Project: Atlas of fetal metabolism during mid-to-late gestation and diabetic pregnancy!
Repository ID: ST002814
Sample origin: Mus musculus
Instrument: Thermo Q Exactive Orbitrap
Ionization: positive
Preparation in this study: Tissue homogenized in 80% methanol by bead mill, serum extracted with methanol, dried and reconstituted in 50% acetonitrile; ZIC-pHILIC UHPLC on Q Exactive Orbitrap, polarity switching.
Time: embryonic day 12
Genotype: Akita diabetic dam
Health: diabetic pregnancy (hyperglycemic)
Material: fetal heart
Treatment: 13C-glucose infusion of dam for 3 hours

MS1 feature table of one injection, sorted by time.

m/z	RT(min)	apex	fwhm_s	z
424.3617	0.29	4.9e3	61	-
234.1189	0.35	6.1e3	61	-
366.2092	0.35	5.0e3	61	-
100.0395	0.35	4.5e3	24	-
241.2156	0.40	4.0e3	27	-
212.0638	0.46	3.0e4	37	-
356.0047	0.46	4.8e3	37	-
202.9211	0.46	4.6e3	41	-
287.2207	0.52	5.1e3	51	-
213.1320	0.58	4.4e3	20	-
212.0605	0.63	6.7e4	78	-
171.1200	0.63	7.2e3	34	-
135.1166	0.63	4.8e3	44	-
319.1656	0.63	4.5e3	64	-
117.1387	0.63	4.3e3	20	-
212.0714	0.69	1.1e4	54	-
402.0405	0.69	4.7e3	58	-
279.0924	0.74	5.0e3	27	-
241.1440	0.74	4.2e3	37	-
234.0886	0.80	7.1e3	17	-
194.1537	0.80	5.8e3	34	-
104.0425	0.80	5.3e3	20	-
126.0524	0.86	4.3e3	30	-
234.0666	0.91	5.5e3	27	-
408.3669	0.91	4.5e3	30	-
126.0742	0.91	3.8e3	31	-
212.0491	0.97	1.1e4	27	-
136.1118	0.97	4.6e3	44	-
211.1436	0.97	4.4e3	17	-
143.0393	0.97	4.3e3	44	-
486.2795	0.97	4.2e3	40	-
134.0809	0.97	4.0e3	44	-
284.2939	0.97	3.9e3	27	-
212.1377	1.03	2.0e4	27	-
139.0751	1.03	5.1e3	30	-
212.1055	1.08	4.4e4	20	-
212.1086	1.08	1.9e4	20	-
212.0536	1.08	1.6e4	24	-
340.6176	1.08	5.8e3	23	-
399.2111	1.08	5.7e3	51	-
